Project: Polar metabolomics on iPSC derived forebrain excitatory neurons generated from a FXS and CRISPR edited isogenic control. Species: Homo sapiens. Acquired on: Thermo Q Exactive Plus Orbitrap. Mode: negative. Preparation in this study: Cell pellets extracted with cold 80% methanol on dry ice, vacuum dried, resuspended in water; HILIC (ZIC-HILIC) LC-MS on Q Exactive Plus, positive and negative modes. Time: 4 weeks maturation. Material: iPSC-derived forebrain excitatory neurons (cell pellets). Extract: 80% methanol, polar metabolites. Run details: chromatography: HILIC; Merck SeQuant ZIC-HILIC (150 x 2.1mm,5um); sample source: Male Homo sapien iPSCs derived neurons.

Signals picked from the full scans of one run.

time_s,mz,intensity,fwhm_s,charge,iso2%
274,75.007,9.7e5,43,-,-
276,218.103,8.4e6,25,1,1
276,94.979,8.2e5,7,-,-
282,166.053,1.1e6,9,-,-
283,82.953,6.6e5,13,-,-
285,106.040,9.9e6,22,-,-
297,148.051,1.1e6,50,-,-
297,134.035,1.0e6,9,-,-
297,190.072,4.4e5,27,-,-
299,164.071,2.5e7,14,1,-
299,94.989,1.9e6,16,-,-
299,147.044,1.1e6,14,-,-
299,93.033,5.2e5,52,-,-
299,351.133,5.1e5,19,1,2
300,169.097,3.6e5,40,-,-
303,98.023,3.0e5,163,-,-
308,134.035,1.1e6,30,-,-
309,89.023,2.3e6,6,-,-
310,134.046,3.6e5,36,-,-
312,160.061,3.6e5,16,-,-
312,76.969,3.1e5,116,-,-
315,89.023,7.2e6,9,-,-
316,166.053,1.1e6,30,-,-
316,91.029,1.0e6,20,-,-
316,121.051,9.3e5,6,-,-
322,89.023,7.0e6,14,-,-
322,93.033,5.1e5,26,-,-
325,121.051,6.9e5,16,-,-
326,146.965,2.1e6,12,-,-
329,209.949,8.1e5,9,1,14
331,322.069,5.8e5,6,1,4
335,134.035,6.8e5,6,-,-
336,106.040,9.0e6,11,-,-
336,107.035,4.9e6,46,-,-
336,91.029,1.2e6,6,-,-
336,121.051,9.4e5,7,-,-
336,131.090,3.4e5,16,-,-
336,110.071,3.0e5,21,-,-
338,196.072,1.5e7,20,1,-
338,154.061,4.1e5,20,-,-
339,79.955,4.1e5,11,-,-
341,114.055,5.6e5,9,-,-
342,75.007,3.8e5,6,-,-
342,240.090,3.5e5,17,1,-
344,109.039,1.9e6,27,-,-
344,94.979,1.3e6,66,-,-
344,91.029,1.2e6,11,-,-
344,434.172,4.4e6,17,1,4
345,237.091,8.8e7,17,1,5
345,475.190,3.4e6,17,1,8
345,238.089,5.6e5,18,-,-
346,89.023,1.2e6,7,-,-
346,259.073,5.2e5,30,-,-
346,79.955,4.0e5,11,-,-
347,237.081,5.3e5,17,-,-
348,93.033,5.3e5,7,-,-
349,130.086,3.2e7,17,1,-
349,128.034,4.4e6,17,-,-
349,83.024,1.5e6,33,-,-
349,120.056,9.7e5,10,-,-
349,122.975,7.3e5,60,-,-
349,82.040,5.0e5,50,-,-
349,81.044,4.8e5,10,-,-
352,80.964,3.8e5,9,-,-
353,91.029,8.3e5,10,-,-
353,89.023,7.3e5,45,-,-
356,118.050,3.7e5,16,-,-
357,497.173,1.9e6,17,1,-
358,411.057,3.4e5,9,1,8
359,203.082,4.1e6,16,1,-
359,148.043,6.3e5,16,-,-
361,322.069,4.1e5,9,1,6
365,416.098,1.6e6,19,1,3
366,146.045,2.5e6,16,1,-
366,116.034,2.9e5,17,-,-
368,91.029,1.1e6,17,-,-
368,121.051,1.1e6,49,1,-
368,130.040,9.5e5,32,-,-
368,90.008,6.9e5,35,-,-
372,204.089,6.4e5,36,-,-
381,166.053,1.1e6,56,-,-
382,75.007,3.6e5,58,-,-
385,106.040,5.6e6,12,-,-
387,83.024,1.1e6,29,-,-
388,91.029,8.8e5,22,1,-
394,166.053,1.0e6,22,-,-
397,255.133,3.0e5,13,1,-
398,116.071,1.9e7,16,1,-
398,106.040,5.3e6,14,-,-
406,145.051,1.8e6,43,-,-
406,109.040,1.7e6,55,-,-
406,83.024,1.1e6,27,-,-
406,121.051,1.0e6,30,-,-
406,91.029,9.8e5,20,-,-
406,120.056,7.9e5,55,1,-
406,105.045,7.5e5,81,1,-
406,122.035,7.0e5,32,1,-
406,82.028,5.7e5,59,-,-
406,81.044,4.4e5,92,-,-
406,124.050,4.3e5,37,-,-
